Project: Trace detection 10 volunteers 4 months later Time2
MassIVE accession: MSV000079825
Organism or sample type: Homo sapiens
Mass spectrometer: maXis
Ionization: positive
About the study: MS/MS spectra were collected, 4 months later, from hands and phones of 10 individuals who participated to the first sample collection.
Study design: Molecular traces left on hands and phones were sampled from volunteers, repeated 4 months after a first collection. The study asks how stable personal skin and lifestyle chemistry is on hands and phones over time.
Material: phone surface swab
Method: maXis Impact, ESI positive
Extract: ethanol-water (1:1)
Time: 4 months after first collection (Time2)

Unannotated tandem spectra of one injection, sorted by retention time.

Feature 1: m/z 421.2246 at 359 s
341.2664 / 100.0
342.2706 / 19.9
165.0884 / 11.7
419.2607 / 7.3
339.8494 / 6.3
141.1238 / 6.1
261.1531 / 6.1
365.1530 / 5.6
276.1140 / 5.5
385.2707 / 5.5
105.0744 / 5.2
317.2489 / 5.2
369.2871 / 5.1
237.2239 / 4.9

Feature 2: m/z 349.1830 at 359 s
82.0286 / 100.0
261.1338 / 96.9
329.2748 / 93.9
241.1606 / 87.9
261.1113 / 87.9
347.1220 / 77.2
151.1108 / 75.8
273.1688 / 74.2
305.6658 / 72.7
149.0895 / 68.2
241.0617 / 66.7
163.1431 / 62.1
235.0922 / 62.1
316.1828 / 62.1

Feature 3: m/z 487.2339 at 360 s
487.2328 / 100.0
407.3383 / 11.9
419.1798 / 11.0
383.1576 / 8.5
401.1681 / 8.0
442.1877 / 7.3
437.1907 / 6.5
460.2091 / 5.7
408.3386 / 4.0
365.1484 / 3.6
409.3449 / 3.4
89.0616 / 3.3
133.0860 / 3.2
383.2776 / 3.1

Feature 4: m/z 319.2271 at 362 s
319.2244 / 100.0
267.0747 / 44.4
256.1214 / 41.3
141.9902 / 40.0
300.1856 / 39.4
185.0806 / 37.5
257.0618 / 35.6
299.7134 / 35.6
291.1108 / 35.0
283.1723 / 33.7
277.2226 / 32.5
145.0755 / 29.4
301.1657 / 29.4
205.1822 / 28.8

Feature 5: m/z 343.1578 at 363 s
163.0756 / 100.0
105.0334 / 30.4
164.0765 / 10.4
327.1963 / 9.4
240.0736 / 7.2
187.0842 / 6.9
91.0548 / 6.1
309.2894 / 6.1
334.1750 / 6.0
179.0122 / 5.7
175.1035 / 5.5
186.0431 / 5.4
173.1104 / 5.4
119.0873 / 5.3

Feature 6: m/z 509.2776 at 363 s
429.3188 / 100.0
430.3209 / 26.3
431.3169 / 10.6
443.1603 / 6.6
206.0469 / 6.5
108.0884 / 6.2
462.1705 / 6.2
209.0431 / 6.0
311.0122 / 6.0
409.1655 / 5.9
127.1150 / 5.8
121.0653 / 5.7
460.2137 / 5.7
501.8989 / 5.7

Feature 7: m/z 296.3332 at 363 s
296.3301 / 100.0
192.2203 / 6.9
97.0965 / 6.8
119.0851 / 6.0
93.0675 / 5.5
194.1150 / 5.5
256.2663 / 5.4
258.0967 / 5.3
147.1275 / 5.2
140.9888 / 5.1
209.1236 / 5.0
257.2464 / 4.8
177.1637 / 4.7
257.1448 / 4.6

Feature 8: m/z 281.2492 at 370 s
149.1367 / 100.0
264.2463 / 97.4
263.2382 / 94.8
237.2162 / 90.4
246.2276 / 90.4
133.0998 / 87.0
245.2300 / 87.0
109.1026 / 83.5
161.1331 / 61.7
213.1928 / 60.0
163.1488 / 59.1
221.2244 / 57.4
125.0925 / 55.7
176.1534 / 55.7

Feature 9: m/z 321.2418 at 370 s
321.2415 / 100.0
263.2406 / 25.3
202.0755 / 19.5
97.1000 / 17.2
107.0914 / 16.1
174.9746 / 16.1
235.1439 / 15.8
318.0503 / 15.2
193.1542 / 14.4
123.0839 / 14.1
304.2199 / 14.1
245.2230 / 13.5
181.1221 / 12.6
205.1995 / 12.6

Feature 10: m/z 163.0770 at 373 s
163.0764 / 100.0
105.0335 / 48.1
106.0374 / 4.2
95.0828 / 3.6
91.0530 / 3.5
98.0002 / 3.4
127.9624 / 3.2
122.0527 / 3.0

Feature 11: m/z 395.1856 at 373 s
395.1843 / 100.0
281.1866 / 10.3
393.2126 / 9.5
296.0828 / 7.5
248.1487 / 7.1
133.0871 / 6.8
142.9428 / 6.6
355.1667 / 6.6
259.1370 / 6.3
94.0724 / 6.2
241.1047 / 6.2
365.2135 / 6.1
353.1765 / 5.9
393.2616 / 5.9

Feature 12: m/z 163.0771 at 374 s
163.0757 / 100.0
105.0345 / 44.5
105.9574 / 8.1
157.9908 / 6.7
106.0343 / 6.1
127.9735 / 5.2
79.8708 / 5.0
105.0906 / 4.8
104.9213 / 4.6
105.9103 / 1.9

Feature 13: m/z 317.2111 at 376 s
317.2081 / 100.0
290.0963 / 28.7
149.0553 / 26.1
305.1610 / 25.7
230.0869 / 24.8
315.2741 / 20.9
291.1923 / 20.4
209.0488 / 19.6
315.1463 / 19.6
110.9773 / 19.1
144.9341 / 19.1
284.1578 / 19.1
261.0787 / 18.7
194.0595 / 16.1

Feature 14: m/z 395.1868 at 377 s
395.1839 / 100.0
393.2153 / 12.8
352.2319 / 9.4
233.0760 / 8.9
307.1562 / 8.6
123.0816 / 8.5
338.3315 / 8.5
352.2655 / 8.2
220.2206 / 8.0
325.1808 / 8.0
374.1940 / 8.0
300.0854 / 7.9
255.1730 / 7.5
283.0750 / 7.5

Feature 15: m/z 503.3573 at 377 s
503.3555 / 100.0
213.1142 / 4.5
501.7647 / 3.7
365.1346 / 3.2
203.1829 / 3.1
267.1656 / 2.9
268.1880 / 2.9
127.1508 / 2.8
227.1768 / 2.8
366.1341 / 2.8
455.2911 / 2.8
186.0945 / 2.7
296.1955 / 2.7
83.0500 / 2.7

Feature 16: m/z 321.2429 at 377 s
321.2424 / 100.0
303.2206 / 27.1
303.2691 / 23.0
223.7522 / 19.1
319.2212 / 14.4
221.1490 / 13.8
281.2397 / 13.6
253.1265 / 13.3
305.2582 / 13.3
151.1105 / 12.8
252.1649 / 12.8
250.0645 / 9.9
263.0729 / 9.9
266.1387 / 9.9

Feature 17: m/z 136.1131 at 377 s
136.1123 / 100.0
117.9584 / 13.9
109.0630 / 13.3
97.9213 / 12.9

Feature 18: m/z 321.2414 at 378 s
321.2400 / 100.0
298.1443 / 15.2
115.1139 / 13.1
155.1024 / 12.5
319.2341 / 12.1
193.0738 / 11.9
300.1684 / 11.7
301.2128 / 11.3
311.1947 / 11.3
97.0646 / 11.1
111.0842 / 10.5
168.1426 / 10.3
191.1401 / 10.3
309.3297 / 10.1

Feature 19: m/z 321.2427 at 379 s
321.2401 / 100.0
290.2118 / 15.3
304.2441 / 12.6
198.0613 / 12.4
319.3008 / 12.4
119.0830 / 11.3
98.1087 / 10.9
165.0652 / 10.5
319.2155 / 10.5
263.2346 / 9.9
245.2230 / 9.5
281.2513 / 9.5
230.1142 / 9.3
220.0821 / 8.9

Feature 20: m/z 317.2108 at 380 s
317.2081 / 100.0
155.0628 / 17.6
269.2258 / 17.4
255.2019 / 16.6
270.8905 / 16.6
315.1960 / 13.7
291.1857 / 13.2
307.9838 / 13.0
296.1548 / 12.7
111.1179 / 12.4
149.0651 / 12.4
219.1118 / 12.4
283.1558 / 11.7
209.0835 / 11.4

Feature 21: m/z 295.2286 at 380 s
277.2186 / 100.0
278.2278 / 34.8
91.0587 / 33.0
196.0804 / 33.0
279.2279 / 31.2
251.1297 / 27.7
153.0939 / 27.2
137.0608 / 26.8
265.1335 / 26.3
284.6984 / 26.3
133.0963 / 25.0
181.1194 / 24.1
223.0237 / 24.1
137.1307 / 22.8

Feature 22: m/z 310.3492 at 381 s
310.3459 / 100.0
242.1379 / 9.3
279.1312 / 9.2
292.2154 / 8.8
212.0927 / 8.1
241.2190 / 8.0
250.1465 / 8.0
131.0857 / 7.2
137.1283 / 7.2
257.1161 / 7.1
301.1139 / 7.1
235.2048 / 6.1
125.1303 / 6.0
285.1013 / 6.0

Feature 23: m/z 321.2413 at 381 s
321.2408 / 100.0
97.1058 / 13.1
213.1868 / 12.5
304.2370 / 11.5
247.1745 / 10.9
151.1131 / 10.7
199.1634 / 10.5
303.1723 / 10.3
163.1581 / 10.1
264.2462 / 9.7
225.0044 / 9.5
188.1364 / 8.9
319.2082 / 8.9
123.0794 / 8.5

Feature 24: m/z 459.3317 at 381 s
459.3262 / 100.0
457.2242 / 66.4
195.1218 / 18.1
202.1065 / 12.6
221.1124 / 12.6
456.9321 / 12.5
95.0874 / 11.9
115.0798 / 11.5
155.1098 / 11.5
189.1642 / 11.5
215.1382 / 11.3
145.1043 / 11.1
235.2109 / 10.9
254.1441 / 10.8

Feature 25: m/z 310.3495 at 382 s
310.3467 / 100.0
97.1000 / 10.2
291.1864 / 8.4
151.0813 / 6.4
162.8609 / 5.9
257.1513 / 5.6
293.2371 / 5.6
270.2783 / 5.0
241.2253 / 4.3
245.1980 / 4.3
306.2156 / 4.3
193.1182 / 4.1
287.1111 / 4.1
107.0872 / 3.8

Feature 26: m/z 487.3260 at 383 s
487.3243 / 100.0
485.7928 / 26.5
485.3329 / 10.8
485.2931 / 10.2
365.1476 / 9.2
147.1227 / 7.6
133.0979 / 7.4
166.0870 / 7.2
217.1337 / 6.7
329.2203 / 6.6
453.3140 / 6.6
89.0586 / 6.5
452.2943 / 6.3
484.5910 / 6.2

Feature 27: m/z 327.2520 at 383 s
327.2516 / 100.0
192.0962 / 23.3
325.1956 / 22.0
315.1536 / 21.3
311.1668 / 21.0
309.2445 / 20.0
123.0795 / 18.4
325.3104 / 18.4
85.1012 / 17.4
81.0706 / 17.1
179.1828 / 16.7
123.1237 / 16.1
227.0931 / 16.1
267.2668 / 15.7

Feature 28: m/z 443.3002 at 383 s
443.2980 / 100.0
441.2689 / 13.4
364.6622 / 7.7
441.3640 / 7.4
441.3152 / 7.3
441.7701 / 6.1
381.2728 / 5.9
166.0947 / 5.6
408.2725 / 5.5
284.2610 / 5.3
109.0661 / 5.2
388.1586 / 5.2
166.1229 / 5.0
175.1352 / 5.0

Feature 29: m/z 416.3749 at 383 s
297.2780 / 100.0
416.3719 / 92.0
151.0961 / 24.3
298.2798 / 17.8
334.2952 / 16.5
274.1035 / 12.6
167.9853 / 11.9
413.2660 / 11.7
293.1076 / 11.5
115.0777 / 11.3
134.0993 / 11.3
113.1325 / 11.1
245.0360 / 10.9
233.1431 / 10.7

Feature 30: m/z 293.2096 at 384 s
293.2078 / 100.0
275.2018 / 30.3
133.1078 / 29.9
158.9655 / 29.9
141.1308 / 29.4
237.1501 / 28.1
212.1015 / 26.7
261.1272 / 25.8
99.0433 / 25.3
169.0989 / 23.5
225.0523 / 23.5
277.2069 / 23.5
90.9770 / 22.2
251.0855 / 21.7

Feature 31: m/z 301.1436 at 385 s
301.1433 / 100.0
82.0286 / 12.4
76.0145 / 10.7
285.1085 / 10.7
299.3496 / 9.0
115.0757 / 8.8
263.0703 / 8.5
227.1983 / 6.8
283.2632 / 6.5
273.0899 / 6.0
282.2793 / 5.7
223.0923 / 5.4
237.1810 / 5.4
197.0293 / 5.0

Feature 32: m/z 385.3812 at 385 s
324.3264 / 100.0
385.3815 / 58.3
325.3278 / 20.0
326.3425 / 7.6
297.2781 / 6.1
383.2059 / 5.4
373.2254 / 4.1

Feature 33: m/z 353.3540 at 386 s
353.3527 / 100.0
351.3477 / 16.8
351.2249 / 12.4
95.0188 / 11.6
227.0603 / 9.6
289.1654 / 9.0
99.0810 / 7.9
310.3128 / 7.9
337.9187 / 7.5
281.2537 / 7.2
313.2982 / 7.2
94.0687 / 7.1
111.1180 / 6.9
114.1361 / 6.9

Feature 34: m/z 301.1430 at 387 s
301.1424 / 100.0
299.3509 / 37.2
291.1797 / 24.6
245.0710 / 19.4
240.2379 / 18.8
190.0418 / 17.9
227.0518 / 17.9
265.2496 / 17.9
278.0593 / 17.9
218.0650 / 17.3
109.1007 / 16.7
153.0919 / 16.1
268.1501 / 16.1
231.0910 / 15.5

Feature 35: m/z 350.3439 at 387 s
350.3423 / 100.0
141.1288 / 11.1
150.1366 / 10.6
321.3128 / 9.1
161.0580 / 8.8
234.0868 / 7.1
191.0445 / 6.3
149.1421 / 6.2
208.9834 / 6.0
209.1877 / 5.8
120.0845 / 5.7
335.1592 / 5.3
315.3100 / 5.2
346.6862 / 5.2

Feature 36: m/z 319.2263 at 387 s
319.2258 / 100.0
317.2061 / 7.8
299.1459 / 5.7
290.1313 / 5.6
245.0679 / 5.3
287.1424 / 5.2
179.0421 / 4.5
299.2358 / 4.4
301.2186 / 4.4
166.9890 / 4.1
288.3611 / 4.1
227.0608 / 3.9
245.1240 / 3.7
303.2392 / 3.0

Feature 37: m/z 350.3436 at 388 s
350.3409 / 100.0
120.0857 / 14.8
109.1006 / 11.9
309.3207 / 10.8
109.1152 / 9.1
232.9367 / 7.9
95.0867 / 7.8
207.1113 / 7.8
153.0867 / 7.7
303.3044 / 7.2
333.2993 / 7.1
121.1049 / 7.0
107.0873 / 6.8
97.1020 / 6.6

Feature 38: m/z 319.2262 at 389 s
319.2246 / 100.0
107.0131 / 11.0
308.1618 / 10.7
317.2132 / 9.0
261.1849 / 8.8
111.0737 / 8.7
303.1376 / 8.7
297.1830 / 8.5
308.0360 / 8.4
153.0298 / 7.9
185.1402 / 7.9
255.0460 / 7.8
308.1862 / 7.6
282.2655 / 6.4

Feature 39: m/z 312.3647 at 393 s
312.3627 / 100.0
310.3464 / 16.0
303.1376 / 2.0
113.1324 / 1.9
292.2494 / 1.8
300.8032 / 1.7
90.9789 / 1.7
169.1945 / 1.7
273.1374 / 1.6
309.6834 / 1.6
219.2119 / 1.5
170.0188 / 1.4
262.0701 / 1.4
111.0800 / 1.4

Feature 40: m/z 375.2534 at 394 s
375.2499 / 100.0
81.0723 / 8.6
373.3425 / 6.7
317.1527 / 6.6
188.0955 / 6.3
238.9955 / 6.2
331.1839 / 6.2
132.0650 / 5.6
249.1057 / 5.6
309.2563 / 5.6
231.2476 / 5.4
151.1106 / 5.3
241.0799 / 5.1
257.1033 / 5.0

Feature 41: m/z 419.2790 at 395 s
419.2789 / 100.0
361.2611 / 8.4
166.0947 / 8.1
177.1691 / 8.1
335.2018 / 7.6
416.7147 / 7.6
225.0970 / 7.5
151.1180 / 7.3
249.1560 / 7.3
254.1537 / 7.3
151.0691 / 7.2
293.1428 / 7.2
388.1938 / 7.2
417.2864 / 7.2

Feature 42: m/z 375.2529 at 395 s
375.2537 / 100.0
347.1819 / 10.0
373.2595 / 9.3
242.1193 / 8.8
164.0746 / 8.0
315.1782 / 8.0
158.9931 / 7.4
137.1330 / 6.9
87.0435 / 6.6
133.1032 / 6.6
368.1402 / 6.6
227.0630 / 6.4
373.2095 / 6.3
121.0675 / 5.8

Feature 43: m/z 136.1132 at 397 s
136.1118 / 100.0
76.0630 / 7.7
121.0961 / 5.2

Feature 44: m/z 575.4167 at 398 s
575.4127 / 100.0
573.8589 / 4.6
249.1469 / 3.4
332.1848 / 3.3
411.2356 / 3.3
487.2588 / 3.3
123.0818 / 3.1
508.8971 / 3.1
208.2155 / 3.0
227.1257 / 3.0
572.3200 / 2.8
145.1021 / 2.7
377.2115 / 2.7
392.1924 / 2.7

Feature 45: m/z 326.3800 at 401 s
326.3787 / 100.0
310.3129 / 6.2
282.2723 / 5.6
186.2181 / 4.4
299.2521 / 4.1
95.0850 / 4.0
125.1392 / 4.0
214.1207 / 3.9
307.1775 / 3.9
111.1146 / 3.7
263.2314 / 3.7
235.1713 / 3.3
324.2918 / 3.3
124.1017 / 3.3

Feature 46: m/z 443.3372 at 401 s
443.3338 / 100.0
309.2782 / 21.7
310.2829 / 7.3
396.1947 / 4.3
441.3119 / 4.1
306.2783 / 3.3
324.8942 / 3.3
419.2225 / 3.3
81.0723 / 3.2
206.0727 / 3.2
351.1909 / 3.2
83.0900 / 3.1
169.0419 / 3.1
144.0729 / 3.0

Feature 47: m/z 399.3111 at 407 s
399.3090 / 100.0
311.2929 / 37.9
95.0906 / 7.0
312.2966 / 5.4
397.2863 / 4.5
328.1849 / 4.3
183.1796 / 4.1
288.1266 / 4.0
307.1847 / 3.6
393.2255 / 3.6
383.2691 / 3.5
215.1792 / 3.4
270.1312 / 3.4
217.1455 / 3.3

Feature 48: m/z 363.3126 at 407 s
363.3123 / 100.0
89.0621 / 43.1
133.0870 / 32.0
195.1252 / 29.1
291.6852 / 21.4
81.0742 / 20.1
240.2465 / 20.1
307.1812 / 19.8
338.1563 / 19.5
239.2420 / 18.2
221.2352 / 17.6
249.1436 / 17.6
217.0781 / 17.2
331.2241 / 17.2

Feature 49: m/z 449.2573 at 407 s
369.2988 / 100.0
370.3019 / 32.2
449.2566 / 16.1
409.2007 / 10.7
371.3028 / 8.3
370.3485 / 6.2
369.7498 / 5.1
447.3135 / 4.6
243.1728 / 4.4
330.2468 / 4.4
423.3280 / 4.3
225.1450 / 4.2

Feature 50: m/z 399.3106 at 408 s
399.3083 / 100.0
311.2949 / 27.8
89.0623 / 3.8
184.1094 / 3.7
245.9933 / 3.7
312.2990 / 3.6
365.2478 / 3.2
123.1218 / 3.1
111.0403 / 2.8
357.9250 / 2.8
218.1084 / 2.8
118.0839 / 2.7
295.0837 / 2.6
397.2610 / 2.6

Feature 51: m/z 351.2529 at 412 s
351.2505 / 100.0
349.1828 / 8.9
159.1212 / 6.6
310.2198 / 6.5
282.2758 / 5.3
336.9241 / 5.2
349.2689 / 5.2
200.9765 / 5.0
95.0848 / 4.6
259.1788 / 4.5
321.3027 / 4.5
121.1026 / 4.4
173.1420 / 4.3
299.2728 / 4.1

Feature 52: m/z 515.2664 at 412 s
515.2615 / 100.0
513.3573 / 20.9
435.3725 / 18.7
436.3838 / 9.8
395.3029 / 7.5
513.4144 / 6.4
293.1793 / 5.8
142.9366 / 5.7
381.1914 / 5.6
89.0615 / 5.5
412.3039 / 5.2
439.3105 / 5.2
235.2081 / 5.0
435.4397 / 5.0

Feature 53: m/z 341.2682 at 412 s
341.2681 / 100.0
322.2237 / 11.3
339.2477 / 10.5
163.0748 / 9.0
307.2579 / 8.6
155.1125 / 8.0
85.0388 / 7.4
171.1054 / 6.7
298.2787 / 6.7
307.2963 / 6.6
158.1461 / 6.4
250.2223 / 6.4
223.0981 / 6.3
137.1354 / 6.0

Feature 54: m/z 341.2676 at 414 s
341.2671 / 100.0
339.2507 / 13.6
85.0369 / 11.0
287.1347 / 10.8
298.2693 / 10.2
296.2951 / 9.7
163.0743 / 9.5
231.2083 / 9.5
109.0984 / 9.1
149.1258 / 8.4
143.1047 / 8.2
323.2818 / 8.0
141.0976 / 7.6
279.2211 / 7.3

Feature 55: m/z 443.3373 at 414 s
443.3364 / 100.0
315.0933 / 6.7
389.1667 / 4.5
259.0346 / 2.9
189.0849 / 2.8
243.1516 / 2.4
180.0656 / 2.4
316.1258 / 2.4
409.2675 / 2.4
277.0272 / 2.3
377.2806 / 2.3
197.0821 / 2.3
142.1587 / 2.2
187.1060 / 2.2

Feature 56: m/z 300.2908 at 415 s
300.2935 / 100.0
263.2338 / 49.1
111.1157 / 44.0
95.0877 / 37.0
157.1215 / 33.3
109.0996 / 30.1
281.1499 / 30.1
281.2679 / 29.6
179.1827 / 28.7
131.0925 / 27.8
149.1306 / 27.8
130.0987 / 23.6
165.1255 / 23.6
225.1866 / 23.6

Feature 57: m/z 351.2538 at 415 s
351.2488 / 100.0
349.1809 / 52.1
147.1154 / 16.6
89.0567 / 15.6
240.2432 / 15.1
349.2736 / 15.1
286.1104 / 14.1
321.3310 / 13.4
97.0999 / 12.6
141.1709 / 11.8
185.1294 / 11.1
197.1883 / 11.1
261.1881 / 10.8
333.3097 / 10.6

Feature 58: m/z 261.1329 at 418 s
261.1315 / 100.0
151.0986 / 14.7
216.0823 / 14.7
135.1223 / 13.3
203.1407 / 13.0
220.9334 / 9.8
131.0130 / 7.5
222.1717 / 6.8
191.9971 / 4.7

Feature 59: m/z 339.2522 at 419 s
339.2544 / 100.0
293.2116 / 27.0
203.0349 / 21.4
337.2017 / 21.4
233.1918 / 20.5
318.1959 / 18.8
316.6853 / 17.9
95.0867 / 17.3
219.0913 / 17.3
321.2955 / 16.1
149.1283 / 15.8
323.2534 / 15.0
278.0717 / 13.2
201.0216 / 12.6

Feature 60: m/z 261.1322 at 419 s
261.1304 / 100.0
222.1775 / 59.4
219.1355 / 33.9
248.1362 / 33.3
83.0882 / 29.2
185.1349 / 29.2
200.1450 / 25.5
197.1130 / 21.9
251.0824 / 19.8
193.1237 / 16.7
180.9427 / 16.1

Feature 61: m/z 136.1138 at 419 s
136.1128 / 100.0
120.0841 / 7.9
121.0873 / 5.1

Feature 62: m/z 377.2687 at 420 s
377.2683 / 100.0
195.1191 / 13.7
136.0701 / 10.8
335.2422 / 10.4
315.1869 / 7.8
281.1668 / 7.7
201.1600 / 7.3
375.2503 / 7.1
336.7086 / 6.8
354.8669 / 6.8
343.2846 / 6.6
196.1307 / 5.7
89.0605 / 5.6
159.1112 / 5.6

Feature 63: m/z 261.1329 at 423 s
261.1325 / 100.0
148.8343 / 13.3
159.1211 / 11.0
155.1446 / 10.0
203.1413 / 9.2
135.1129 / 8.0
113.0944 / 7.1

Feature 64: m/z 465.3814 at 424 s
465.3763 / 100.0
89.0601 / 62.2
283.1723 / 47.6
133.0863 / 39.4
463.2991 / 30.1
271.2628 / 28.8
423.2181 / 28.1
383.3123 / 27.4
425.2244 / 23.4
284.1787 / 17.3
85.0994 / 16.6
381.1955 / 14.8
463.1865 / 14.6
111.1171 / 14.4

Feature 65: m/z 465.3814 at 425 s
465.3830 / 100.0
423.2135 / 65.2
283.1777 / 55.7
165.1243 / 33.9
424.2107 / 33.9
384.3351 / 30.9
427.4290 / 30.9
337.1437 / 28.7
430.3058 / 28.7
359.3276 / 28.3
374.2181 / 27.8
95.0926 / 25.7
89.0579 / 25.2
463.1696 / 23.9

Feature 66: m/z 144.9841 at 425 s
144.9830 / 100.0
121.9664 / 63.3
131.9619 / 31.7
132.9657 / 17.8
103.9543 / 13.2
122.0200 / 10.3

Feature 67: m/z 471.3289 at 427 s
471.3297 / 100.0
330.2395 / 35.0
109.1044 / 24.3
188.1147 / 24.3
411.2093 / 22.1
434.2733 / 21.4
373.2211 / 21.1
453.3446 / 21.1
144.0825 / 20.5
170.1149 / 20.5
178.1055 / 20.2
468.2798 / 19.9
339.2330 / 19.6
289.1584 / 18.9

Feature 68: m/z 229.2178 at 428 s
229.2171 / 100.0
103.0775 / 14.0
97.1001 / 11.0
117.0967 / 10.2
186.9674 / 9.9
95.0809 / 9.2
89.0580 / 9.0
114.9732 / 8.3
208.1465 / 8.3
159.1364 / 7.7
79.0530 / 7.5
204.9688 / 7.2
145.1261 / 7.1
153.1224 / 6.9

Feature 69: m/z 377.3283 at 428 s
377.3232 / 100.0
195.1211 / 65.0
89.0605 / 37.6
133.0871 / 25.8
375.2994 / 24.3
227.2330 / 19.0
351.2584 / 16.0
85.1018 / 15.3
207.1027 / 14.9
107.0740 / 13.8
281.1202 / 13.8
125.1349 / 13.6
175.9523 / 13.6
265.1726 / 12.7

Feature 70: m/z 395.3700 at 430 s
395.3659 / 100.0
145.0984 / 35.7
159.1177 / 24.5
147.1172 / 22.2
133.0986 / 21.8
303.1796 / 19.3
267.1660 / 19.1
109.1067 / 15.5
97.1078 / 15.1
110.1131 / 15.1
131.0830 / 15.1
297.2689 / 14.8
193.1154 / 14.6
95.0847 / 14.4

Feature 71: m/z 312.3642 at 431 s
312.3629 / 100.0
95.0866 / 2.9
273.1802 / 2.2
138.1369 / 1.8
309.9320 / 1.7
113.0943 / 1.7
299.6789 / 1.3
213.2274 / 1.3
85.0993 / 1.3
135.1159 / 1.3
229.2251 / 1.2
153.1258 / 1.2
255.2271 / 1.2
270.9296 / 1.2

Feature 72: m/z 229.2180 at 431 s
229.2166 / 100.0
103.0779 / 46.3
97.0999 / 34.1
101.0597 / 27.1
186.9834 / 22.7
131.1107 / 21.6
117.0897 / 21.2
135.1177 / 21.2
193.1484 / 19.2
99.9842 / 18.4
158.9679 / 17.7
89.0585 / 17.3
209.1869 / 16.9
141.1235 / 16.5

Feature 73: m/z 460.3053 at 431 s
460.3000 / 100.0
153.0958 / 9.2
383.3201 / 9.1
457.3468 / 8.9
458.3434 / 8.3
457.7491 / 6.8
131.0310 / 6.6
213.0995 / 6.4
109.0983 / 6.2
167.0321 / 6.0
416.3380 / 5.8
351.2914 / 5.6
419.2344 / 5.5
270.0851 / 5.3

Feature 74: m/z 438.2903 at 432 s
438.2874 / 100.0
436.2811 / 7.6
142.9383 / 6.3
157.0866 / 6.0
361.3259 / 6.0
111.0444 / 5.8
337.1906 / 5.6
419.2265 / 5.2
85.1030 / 5.2
97.0666 / 5.1
109.1047 / 4.9
156.0930 / 4.9
232.1322 / 4.8
421.3494 / 4.8

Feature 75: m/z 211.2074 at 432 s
95.0841 / 100.0
200.1347 / 65.6
110.1027 / 55.8
109.1026 / 50.8
121.1003 / 46.7
97.1000 / 45.1
111.1115 / 44.3
130.9992 / 37.7
133.0986 / 32.0
99.1185 / 31.2
123.1126 / 31.2

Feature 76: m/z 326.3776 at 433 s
326.3768 / 100.0
217.0545 / 15.9
279.1912 / 13.4
293.2881 / 12.5
95.0885 / 11.3
83.0954 / 10.8
304.2892 / 10.8
135.0481 / 10.0
192.8665 / 9.8
310.2792 / 9.3
285.2762 / 9.1
324.3168 / 8.9
283.2930 / 7.9
239.0910 / 7.6

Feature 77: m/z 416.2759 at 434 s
416.2739 / 100.0
414.3221 / 13.5
198.1370 / 8.8
179.1429 / 8.5
270.1933 / 7.8
172.0073 / 7.6
283.2865 / 7.5
130.0579 / 7.2
295.2069 / 7.2
150.1275 / 6.9
227.1201 / 6.9
356.7138 / 6.9
143.0690 / 6.5
414.6753 / 6.3

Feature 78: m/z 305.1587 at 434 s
305.1582 / 100.0
95.0861 / 19.5
292.1714 / 11.8
267.1758 / 9.9
123.1127 / 9.2
247.9106 / 8.7
293.0464 / 8.2
238.9065 / 7.1
263.1974 / 6.4
251.2023 / 6.2
257.1610 / 5.9
261.2108 / 5.4

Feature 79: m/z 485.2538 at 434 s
485.2518 / 100.0
437.2231 / 7.7
482.2851 / 7.1
437.3354 / 7.0
359.1423 / 6.8
381.2885 / 6.8
142.9391 / 6.5
352.2585 / 6.4
341.7266 / 6.3
192.1790 / 6.2
455.7421 / 6.2
99.0433 / 6.1
405.3423 / 6.1
141.0906 / 6.0

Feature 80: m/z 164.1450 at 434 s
164.1436 / 100.0
135.1014 / 14.2
117.9585 / 12.9

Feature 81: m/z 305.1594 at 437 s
305.1579 / 100.0
288.1707 / 19.0
159.1184 / 16.5
303.1928 / 16.5
109.1025 / 13.7
281.1730 / 12.9
243.2073 / 11.4
286.1842 / 10.9
184.9776 / 8.6
303.1617 / 6.6
293.8334 / 1.5

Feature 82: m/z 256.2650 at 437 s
256.2658 / 100.0
237.2175 / 13.6
95.0837 / 11.0
219.2116 / 8.3
121.1047 / 6.5
88.0827 / 5.7
107.0872 / 5.6
177.1849 / 5.4
177.1584 / 5.1
171.1450 / 5.0
143.1070 / 4.9
163.1519 / 4.7
172.0097 / 4.7
195.1700 / 4.6

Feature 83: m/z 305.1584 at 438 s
305.1576 / 100.0
284.1846 / 13.2
135.1198 / 13.0
216.1756 / 12.0
302.3722 / 3.5
257.7515 / 1.4

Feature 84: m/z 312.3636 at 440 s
312.3632 / 100.0
161.0960 / 40.0
135.0451 / 29.1
136.0445 / 7.1
162.0996 / 7.0
255.0927 / 5.7
97.0666 / 5.2
233.1552 / 5.2
277.2161 / 5.0
245.0796 / 5.0
203.1122 / 4.7
268.1068 / 4.7
242.9221 / 4.5
93.0713 / 4.4

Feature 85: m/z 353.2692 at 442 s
353.2663 / 100.0
313.1775 / 5.5
197.0458 / 5.3
335.3221 / 5.1
235.1682 / 5.0
351.2102 / 5.0
111.0780 / 4.8
90.0529 / 4.6
201.0215 / 4.6
311.1823 / 4.6
338.3539 / 4.3
169.0031 / 4.2
296.2814 / 4.2
149.1309 / 4.2

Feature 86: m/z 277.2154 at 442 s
277.2141 / 100.0
185.0970 / 25.5
231.0873 / 18.9
117.0675 / 16.7
133.0940 / 16.4
231.0117 / 16.0
149.0292 / 14.8
95.0808 / 13.2
151.0642 / 12.0

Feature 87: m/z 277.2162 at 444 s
277.2133 / 100.0
80.9468 / 18.8
107.0808 / 17.9
120.0403 / 17.1
255.2904 / 16.5
256.1529 / 14.5
105.0741 / 13.9
218.1521 / 13.9
107.1365 / 4.9
231.9650 / 4.6

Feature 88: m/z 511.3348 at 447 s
511.3322 / 100.0
267.8301 / 7.8
508.5691 / 6.8
422.2271 / 6.3
309.8763 / 6.1
330.2577 / 5.8
227.1262 / 5.7
237.1441 / 5.7
449.4251 / 5.7
271.1953 / 5.4
171.1080 / 5.3
283.2563 / 5.3
509.4042 / 5.3
117.8570 / 5.2

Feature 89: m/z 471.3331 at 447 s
471.3282 / 100.0
469.3033 / 22.6
143.0762 / 19.3
455.3258 / 15.3
221.1574 / 13.8
137.1331 / 13.6
414.3251 / 12.3
157.0892 / 11.8
335.2712 / 11.6
405.0138 / 11.6
149.1332 / 11.2
119.0961 / 11.0
284.2554 / 10.8
147.1228 / 10.7

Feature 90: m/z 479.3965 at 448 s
479.3937 / 100.0
133.0867 / 75.3
89.0606 / 59.3
279.0637 / 50.6
283.1739 / 49.5
221.1432 / 48.9
172.9299 / 45.1
391.3490 / 44.5
178.1134 / 40.7
170.0448 / 35.2
233.1370 / 34.6
117.0869 / 33.0
134.0848 / 33.0
99.0611 / 32.4

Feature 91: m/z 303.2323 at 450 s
303.2291 / 100.0
281.2566 / 25.8
200.8014 / 21.2
162.9091 / 20.8
165.1623 / 20.1
89.0585 / 19.7
178.0177 / 19.3
300.1995 / 18.2
192.0989 / 17.4
191.1402 / 17.0
247.0119 / 16.7
283.2695 / 14.0
273.0500 / 13.6
